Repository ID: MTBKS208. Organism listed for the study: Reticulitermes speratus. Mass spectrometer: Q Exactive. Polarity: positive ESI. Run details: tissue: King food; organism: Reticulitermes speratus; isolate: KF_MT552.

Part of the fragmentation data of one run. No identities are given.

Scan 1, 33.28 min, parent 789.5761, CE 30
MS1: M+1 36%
55.983 20
69.071 27
72.045 53
81.071 27
83.087 29
97.102 25
118.954 23
132.062 21
135.118 25
185.787 23
265.254 39
603.533 100
604.536 65
607.623 27
622.412 27

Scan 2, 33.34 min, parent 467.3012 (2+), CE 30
73.029 6
80.055 16
87.045 13
89.060 100
90.063 5
91.591 25
91.597 9
97.065 5
102.068 17
107.071 5
133.086 83
134.089 6
146.094 5
155.099 8
164.104 6
177.112 26
246.698 5
283.176 5

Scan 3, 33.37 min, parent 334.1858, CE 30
59.050 38
76.065 31
95.086 54
97.065 82
99.044 65
101.060 100
111.045 46
111.081 34
115.076 55
123.118 35
149.024 72
278.327 36

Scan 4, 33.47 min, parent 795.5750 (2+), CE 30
125.000 3
146.982 15
184.074 100
185.077 5
445.270 2
502.330 19
503.336 3
504.346 14
505.354 5
601.518 8
602.528 4
623.500 18
624.506 7
747.494 8
748.496 4
806.561 7
807.573 5
808.569 3

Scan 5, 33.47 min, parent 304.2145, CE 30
55.055 1
69.071 26
70.074 1
71.050 2
111.117 100
112.121 9
199.170 7
200.173 1

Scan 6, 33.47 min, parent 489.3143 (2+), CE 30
73.029 11
80.055 13
87.045 15
89.061 100
90.064 7
91.595 23
102.068 11
113.060 8
123.081 10
133.086 90
155.099 8
177.113 33
199.126 8
221.138 7
327.254 8
495.994 7
639.056 7
659.315 7

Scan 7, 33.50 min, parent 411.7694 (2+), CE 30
64.568 22
66.585 21
67.595 22
74.949 21
86.097 47
91.592 98
105.611 26
136.988 25
167.998 25
211.005 32
319.194 63
337.206 100
339.222 88
387.735 28
502.332 62
504.346 99

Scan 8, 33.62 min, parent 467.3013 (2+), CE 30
73.029 9
87.045 15
89.061 100
91.595 12
102.068 16
107.071 5
124.082 6
131.071 7
133.086 77
146.094 5
155.099 7
164.106 5
177.112 24
199.126 7
207.195 4
494.736 4
667.481 4
790.174 5

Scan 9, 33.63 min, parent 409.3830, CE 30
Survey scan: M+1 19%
57.071 27
67.055 40
69.071 84
81.071 79
95.086 59
99.045 36
109.102 100
112.116 34
121.102 54
123.118 52
149.024 79
149.935 42
154.064 41
182.997 32
231.212 48
409.387 66

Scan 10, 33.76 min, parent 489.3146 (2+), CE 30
73.029 7
80.055 6
87.045 15
89.061 100
90.064 7
91.594 10
102.068 10
124.081 6
133.086 68
155.099 6
177.112 32
239.150 5
275.357 5
332.804 5
385.171 5
599.771 5
644.201 4
944.008 6

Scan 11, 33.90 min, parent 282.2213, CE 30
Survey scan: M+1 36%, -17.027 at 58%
57.071 5
83.086 4
95.086 6
134.097 5
151.028 6
217.024 6
225.044 10
228.190 4
240.097 5
282.222 100

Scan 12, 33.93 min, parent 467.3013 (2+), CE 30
73.029 6
73.065 5
80.055 9
87.045 11
89.061 100
91.595 8
97.066 6
99.045 5
102.068 17
124.081 6
133.086 69
146.094 7
155.099 12
177.113 25
199.127 5
283.174 5
300.851 5
782.416 5

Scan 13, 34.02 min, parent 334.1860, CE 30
59.941 35
85.065 34
89.061 45
97.066 100
101.060 51
111.081 55
113.060 59
115.076 43
123.081 43
130.088 35
149.024 78
250.933 68
318.162 37

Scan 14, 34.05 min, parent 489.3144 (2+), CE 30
73.029 8
89.061 100
91.590 24
91.596 19
93.306 7
98.926 7
102.068 15
124.081 9
133.087 73
146.094 9
149.118 7
177.113 24
456.134 7
510.613 8
560.432 9
594.731 9
681.335 9

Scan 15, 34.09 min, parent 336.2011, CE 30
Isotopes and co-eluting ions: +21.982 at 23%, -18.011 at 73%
57.004 29
60.000 35
63.058 30
90.977 36
97.065 56
101.060 63
111.117 100
115.076 49
129.127 49
131.070 40
172.992 35
234.952 56
252.923 49
294.971 61

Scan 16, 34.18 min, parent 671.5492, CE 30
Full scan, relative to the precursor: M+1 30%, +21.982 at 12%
81.070 6
119.086 5
206.191 100
207.194 15
271.150 6
528.514 16
529.515 14
578.621 5

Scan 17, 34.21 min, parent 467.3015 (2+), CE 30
73.029 10
80.055 14
87.045 15
89.061 100
91.591 22
91.597 9
97.066 4
102.068 16
124.081 5
133.086 80
146.095 6
155.100 9
177.113 27
221.139 10
316.832 4
441.907 4
639.727 5
779.488 5

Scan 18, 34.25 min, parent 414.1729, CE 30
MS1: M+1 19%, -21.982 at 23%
109.102 17
226.967 19
251.003 73
269.014 100
270.015 17
287.024 14
311.062 30

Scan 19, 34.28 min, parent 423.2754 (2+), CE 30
62.656 11
63.285 11
71.050 12
80.055 22
89.060 100
91.591 63
94.848 12
113.374 13
133.086 52
149.024 32
210.134 14
251.047 21
253.195 15
282.107 14
772.735 15

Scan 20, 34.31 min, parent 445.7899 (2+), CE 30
73.029 10
73.066 6
75.421 6
80.055 7
87.045 16
89.061 100
91.592 18
102.068 14
107.071 8
124.081 9
131.071 6
133.086 81
146.094 5
155.100 7
177.112 32
203.128 15
204.132 8
359.030 12

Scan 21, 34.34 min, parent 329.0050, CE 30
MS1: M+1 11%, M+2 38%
57.071 1
91.055 2
97.101 1
98.985 100
112.988 1
116.995 3
119.858 1
159.042 5
174.993 12
176.989 4
184.969 10
215.888 1
227.015 2
251.892 2
264.984 3
276.927 2
313.875 2

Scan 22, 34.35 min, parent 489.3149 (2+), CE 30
73.029 9
80.055 9
87.045 17
89.060 100
91.589 5
91.594 20
99.045 5
102.068 7
123.081 6
133.086 87
136.873 5
155.099 6
177.113 17
241.169 5
415.991 5
426.924 6
510.927 6
918.092 6

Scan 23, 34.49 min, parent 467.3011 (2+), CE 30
73.029 10
80.055 13
87.045 11
89.061 100
91.590 7
91.595 8
97.065 6
102.068 16
124.082 10
131.071 6
133.086 86
146.093 6
155.100 11
177.113 29
199.126 7
221.139 6
469.105 5
738.049 5

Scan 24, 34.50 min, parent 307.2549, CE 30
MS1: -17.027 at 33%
55.055 3
57.071 2
69.071 34
70.074 19
71.050 4
71.077 4
111.117 100
112.121 75
113.060 1
113.124 28
114.128 2
171.138 2
199.169 3
200.173 5
201.176 7
223.969 2
247.785 1
265.933 2

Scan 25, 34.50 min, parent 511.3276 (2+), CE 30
87.045 17
89.060 100
91.589 28
91.595 64
102.067 17
112.468 15
133.087 89
151.263 14
161.433 15
177.112 31
203.665 16
208.043 17
252.329 14
259.240 15
369.850 16
444.538 18
735.348 18
993.720 21

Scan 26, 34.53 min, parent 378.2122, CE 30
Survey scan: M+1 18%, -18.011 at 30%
61.937 27
69.071 30
87.044 27
89.060 68
97.065 39
109.102 26
133.086 44
197.209 29
236.879 63
252.873 40
254.888 40
276.873 59
278.925 61
290.879 31
295.931 28
296.936 100
337.975 62

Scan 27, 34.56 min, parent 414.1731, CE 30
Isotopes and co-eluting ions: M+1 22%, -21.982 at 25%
63.911 10
69.071 10
154.832 9
210.972 12
226.966 22
251.004 50
269.014 100
270.014 11

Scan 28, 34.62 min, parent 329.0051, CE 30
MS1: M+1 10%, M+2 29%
74.084 1
98.985 100
102.919 2
116.995 1
121.966 2
159.042 4
168.986 1
174.993 11
176.989 4
184.970 6
190.826 1

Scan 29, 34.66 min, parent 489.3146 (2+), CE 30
73.029 10
80.055 10
83.530 6
87.045 11
87.438 6
89.061 100
89.857 6
91.592 19
95.783 6
97.065 6
102.068 12
122.572 7
124.081 9
130.300 6
133.086 84
136.476 6
177.112 36
948.751 8

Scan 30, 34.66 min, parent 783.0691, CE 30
57.071 3
69.071 2
71.074 2
71.086 3
81.071 4
83.087 2
86.097 24
95.086 3
109.102 3
146.982 100
147.986 2
441.238 3
577.519 14
578.523 7
599.502 27
600.506 13
723.493 8
724.498 7

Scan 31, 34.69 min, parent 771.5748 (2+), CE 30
125.000 4
146.982 17
184.074 100
185.077 6
419.255 2
478.330 14
479.332 3
504.346 7
505.347 2
577.520 7
578.523 2
599.502 10
600.503 4
723.496 6
724.494 3
760.580 2
782.565 7
783.568 4

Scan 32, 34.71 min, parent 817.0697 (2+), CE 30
163.014 5
184.074 40
404.919 6
419.255 11
437.859 6
478.329 100
479.337 16
504.346 41
505.348 9
511.238 6
519.241 10
577.522 16
578.528 7
613.776 6
706.566 6
726.558 6
847.578 6
916.298 7

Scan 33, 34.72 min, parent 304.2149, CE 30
55.055 1
69.071 27
70.074 1
71.050 2
111.117 100
112.121 8
199.170 7

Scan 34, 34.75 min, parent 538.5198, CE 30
91.058 32
149.045 13
167.056 48
169.053 12
223.064 20
236.238 79
239.095 12
264.269 100
265.272 24
281.051 12
282.279 18
299.062 71
300.063 59
301.060 93
302.061 15
346.977 14
361.026 19
417.034 27

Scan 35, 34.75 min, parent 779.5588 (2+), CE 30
115.340 7
125.000 6
136.178 6
157.912 7
162.956 14
184.073 100
184.943 8
224.394 9
319.665 10
351.188 10
478.331 52
479.336 14
504.346 53
505.350 13
577.518 24
739.455 15
764.226 13
798.542 34

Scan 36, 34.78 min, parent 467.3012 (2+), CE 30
73.029 6
80.055 10
87.045 8
89.061 100
91.591 11
91.596 7
97.065 8
99.045 5
102.068 12
113.061 6
124.081 8
133.086 79
134.090 8
155.099 7
177.113 26
199.126 6
221.139 9
641.264 6

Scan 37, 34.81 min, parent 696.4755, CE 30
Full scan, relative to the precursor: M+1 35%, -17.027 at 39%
85.008 13
94.947 14
154.098 13
346.736 16
455.198 27
511.263 100
512.267 28
567.325 59
568.701 17
602.710 16
623.384 24

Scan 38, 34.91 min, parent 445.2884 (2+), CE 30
73.029 9
80.055 12
87.045 10
89.061 100
91.593 37
102.068 15
111.073 8
124.081 8
133.086 78
139.112 7
155.099 7
177.112 23
199.126 9
203.128 31
221.139 11
359.029 12
360.026 7
437.585 8

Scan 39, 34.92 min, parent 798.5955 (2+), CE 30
125.000 3
146.982 17
184.074 100
185.077 7
504.345 26
505.350 12
603.538 6
604.539 3
625.517 13
626.519 8
627.529 3
749.511 8
750.521 4
786.601 3
808.584 7
809.597 7
810.589 4
811.599 3

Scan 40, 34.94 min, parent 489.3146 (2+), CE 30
73.029 6
80.055 12
87.045 8
89.061 100
91.590 16
91.596 20
102.068 11
107.071 5
113.060 5
124.080 6
133.086 69
155.099 6
177.113 32
199.126 6
203.795 7
221.140 7
283.176 7
346.614 5

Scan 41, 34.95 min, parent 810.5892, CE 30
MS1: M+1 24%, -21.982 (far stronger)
66.916 5
69.071 5
86.097 31
146.982 100
155.142 5
184.075 10
188.956 6
257.964 6
271.792 7
281.859 6
604.538 13
626.519 20
627.522 17

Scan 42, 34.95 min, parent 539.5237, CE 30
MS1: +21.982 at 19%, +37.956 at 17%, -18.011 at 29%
56.050 2
74.090 2
109.019 2
167.056 4
196.207 8
197.210 4
208.206 100
209.210 33
226.217 16
227.221 6
291.908 2
299.063 4
300.063 5
301.061 8
302.060 4
306.148 2
419.025 3

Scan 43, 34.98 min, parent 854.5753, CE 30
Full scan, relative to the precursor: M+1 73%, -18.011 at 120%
69.095 13
86.097 61
184.074 55
350.051 19
504.343 100
518.404 18
536.189 17
751.611 16

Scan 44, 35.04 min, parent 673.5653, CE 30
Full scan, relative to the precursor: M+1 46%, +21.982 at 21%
67.055 15
97.101 18
181.808 23
208.206 100
209.209 24
355.681 22
364.360 55
479.411 22
483.720 23
488.915 21
526.172 20
530.526 63
531.532 96
548.541 67

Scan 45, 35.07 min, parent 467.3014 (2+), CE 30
73.029 7
80.055 10
87.045 5
89.061 93
91.595 23
102.068 12
107.071 7
124.082 9
133.086 100
134.089 7
146.094 6
155.099 8
169.829 5
177.113 29
221.139 9
246.074 5
257.139 5
283.177 6

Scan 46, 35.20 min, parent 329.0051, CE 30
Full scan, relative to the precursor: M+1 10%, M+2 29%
71.091 1
98.985 100
100.989 1
116.996 2
137.889 1
159.042 5
169.088 2
173.201 1
174.992 11
176.990 4
184.969 6

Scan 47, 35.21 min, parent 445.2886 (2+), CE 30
71.086 6
73.029 7
80.055 19
87.045 10
89.061 100
91.594 21
102.068 15
109.102 5
111.117 6
113.060 5
131.071 9
133.086 78
155.099 8
177.113 30
199.126 10
203.128 30
204.132 6
221.138 5

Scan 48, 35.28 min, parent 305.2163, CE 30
55.055 2
69.071 30
70.074 3
71.050 2
111.117 100
112.121 20
199.170 7
200.173 2

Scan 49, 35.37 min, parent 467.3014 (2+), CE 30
73.029 10
80.055 13
87.045 17
89.061 100
91.590 7
91.595 6
97.065 5
102.068 10
124.081 11
133.086 79
146.094 5
149.117 5
155.099 12
166.513 5
177.113 22
221.138 7
322.566 5
907.503 5

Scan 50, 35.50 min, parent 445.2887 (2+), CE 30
73.029 11
80.055 13
87.045 11
89.061 100
91.058 8
91.589 20
91.596 26
102.068 13
133.086 97
134.121 9
142.672 8
155.100 12
177.113 40
203.128 49
204.132 9
359.027 9
364.697 8
620.695 8

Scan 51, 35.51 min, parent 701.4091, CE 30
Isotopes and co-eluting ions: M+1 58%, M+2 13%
72.916 26
89.950 19
393.673 24
433.697 25
491.034 24
569.860 24
701.406 100

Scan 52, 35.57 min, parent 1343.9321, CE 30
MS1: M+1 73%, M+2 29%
224.028 7
233.151 8
272.097 8
301.265 9
410.725 9
439.203 19
440.205 12
495.266 100
496.269 46
551.330 80
552.333 36
552.964 8
607.392 44
608.394 25
663.451 20
664.474 10
925.265 10

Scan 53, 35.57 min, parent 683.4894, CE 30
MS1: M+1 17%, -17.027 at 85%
91.058 19
225.043 11
239.095 12
285.010 8
355.070 10
359.029 34
440.211 18
441.210 22
495.265 10
496.270 66
497.272 100
498.274 31
552.333 27
553.335 72
554.340 27
608.391 8
609.400 36
610.399 20

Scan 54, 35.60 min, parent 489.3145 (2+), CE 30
80.056 12
87.045 13
89.061 100
91.594 35
97.374 9
102.068 18
124.081 10
133.086 53
141.440 8
177.113 27
180.284 8
312.179 8
362.166 8
409.693 9
465.381 9
482.652 10
613.883 10
788.195 9

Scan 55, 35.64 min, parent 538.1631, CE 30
73.048 8
91.058 14
149.045 12
167.056 40
168.057 9
169.052 8
223.063 11
281.295 19
282.279 100
283.282 22
299.062 55
299.306 26
300.062 42
301.060 47
302.061 7
346.975 8
360.029 7
417.038 11

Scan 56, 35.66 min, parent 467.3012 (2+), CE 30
73.029 7
73.065 5
80.055 9
87.044 7
89.061 100
91.590 6
91.595 8
102.068 15
107.070 6
124.081 9
131.071 6
133.086 95
134.088 6
155.099 8
177.113 34
199.126 6
283.176 6
334.068 5

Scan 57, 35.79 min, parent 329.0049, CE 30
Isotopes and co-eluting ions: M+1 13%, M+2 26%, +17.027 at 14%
59.057 1
98.985 100
116.995 2
159.042 5
160.917 2
174.992 9
176.990 5
180.070 1
184.970 5

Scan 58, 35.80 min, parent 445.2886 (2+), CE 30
73.029 9
79.866 6
80.055 11
87.045 10
89.060 100
91.058 7
91.595 33
102.068 9
107.071 6
133.086 82
177.112 30
203.128 40
204.133 9
221.139 9
301.235 7
359.028 9
360.033 7
616.972 6

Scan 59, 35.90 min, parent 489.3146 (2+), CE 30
73.029 14
76.945 6
87.045 11
89.061 100
91.590 14
91.596 16
97.065 7
99.209 7
102.068 10
106.517 6
133.086 87
177.113 37
199.124 8
221.139 8
244.597 8
279.323 7
359.028 9
841.773 8

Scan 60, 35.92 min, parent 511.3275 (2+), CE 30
83.433 10
87.045 16
87.246 10
87.764 10
89.060 100
91.592 27
105.710 12
116.363 11
120.127 13
133.077 15
133.086 79
177.113 34
193.036 12
217.497 12
234.078 11
422.773 14
474.960 12
866.633 15

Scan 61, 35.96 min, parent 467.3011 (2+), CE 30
73.029 8
73.065 5
80.055 12
87.045 14
89.061 100
91.589 9
91.595 13
97.065 4
100.814 5
102.068 11
124.081 7
131.071 8
133.086 85
177.113 27
221.138 6
283.174 6
390.405 5
572.791 6

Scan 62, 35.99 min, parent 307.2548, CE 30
55.055 2
57.071 2
69.071 32
70.074 17
71.050 3
71.077 2
101.060 2
111.117 100
112.121 79
113.060 1
113.124 29
171.138 2
199.169 2
200.173 3
201.176 4
251.276 2
254.202 2
292.745 1

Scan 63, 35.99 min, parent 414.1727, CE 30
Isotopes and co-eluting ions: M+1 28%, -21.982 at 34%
95.086 9
109.102 9
118.939 7
143.142 8
175.991 9
226.967 28
251.004 46
252.005 11
268.007 8
269.014 100
270.015 10
287.025 10
311.060 15

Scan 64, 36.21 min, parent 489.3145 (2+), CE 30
77.115 7
81.432 7
87.045 15
87.965 8
89.061 100
91.592 18
97.066 10
102.068 15
112.887 8
133.086 76
177.113 30
183.703 8
202.834 7
219.017 7
383.973 8
401.863 8
532.303 9
537.938 8

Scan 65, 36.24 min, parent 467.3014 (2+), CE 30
73.029 9
80.055 11
87.045 12
89.061 100
91.590 15
91.597 10
102.068 14
107.071 7
124.081 7
131.070 7
133.086 84
155.099 11
164.105 7
177.113 29
221.138 9
365.352 5
428.118 5
846.145 5

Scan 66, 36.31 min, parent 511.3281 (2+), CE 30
87.045 26
89.061 99
91.590 46
91.596 35
92.514 19
102.068 27
133.086 100
134.089 23
162.635 22
175.433 25
177.112 46
187.489 21
227.956 20
319.734 21
390.470 21
484.386 20
628.129 23
895.816 25

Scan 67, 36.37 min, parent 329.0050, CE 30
69.071 1
80.938 1
91.055 1
98.985 100
113.096 1
116.995 3
139.034 2
159.042 3
174.993 11
176.990 5
184.970 9
215.267 2
264.985 2

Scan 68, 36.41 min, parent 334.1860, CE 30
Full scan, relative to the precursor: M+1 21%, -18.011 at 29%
89.061 54
95.086 31
97.065 78
101.060 44
113.060 58
115.076 65
123.081 30
125.097 34
149.024 100
232.925 58
239.131 33
240.027 36
250.934 44
251.935 35

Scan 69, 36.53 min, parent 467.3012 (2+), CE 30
73.029 9
73.066 7
80.055 16
87.045 10
89.061 100
91.594 9
102.068 17
107.071 5
124.082 5
133.086 89
134.090 5
155.099 7
177.113 32
178.116 6
199.125 9
221.139 8
232.353 5
629.378 5

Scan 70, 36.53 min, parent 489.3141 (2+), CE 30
73.029 8
80.055 9
87.045 12
89.061 100
91.589 11
91.595 20
102.067 7
113.060 7
133.086 65
142.021 7
177.112 42
178.117 9
221.139 12
512.803 8

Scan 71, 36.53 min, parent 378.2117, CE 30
87.875 30
89.060 43
90.086 33
97.065 41
99.044 35
133.086 42
234.952 57
236.878 68
254.889 62
276.873 48
278.925 46
293.938 38
295.928 59
296.936 100
337.975 96

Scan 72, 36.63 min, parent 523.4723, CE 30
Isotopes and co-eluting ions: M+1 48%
51.897 33
51.958 36
57.071 91
71.086 99
81.071 56
83.086 50
85.102 96
92.862 39
95.086 100
109.102 83
200.998 37
523.470 51

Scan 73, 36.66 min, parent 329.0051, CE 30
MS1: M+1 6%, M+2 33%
86.011 2
98.985 100
116.995 2
121.102 2
159.042 3
160.918 2
174.992 8
176.989 4
184.970 8
227.016 2
246.975 3
248.913 2
264.985 2
289.156 1

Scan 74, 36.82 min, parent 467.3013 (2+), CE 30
73.029 9
80.055 11
87.045 10
88.938 4
89.060 100
91.594 13
102.068 9
107.071 4
124.081 4
131.071 6
133.086 76
146.094 5
155.099 6
164.105 5
177.113 29
191.635 6
221.139 6
283.176 4
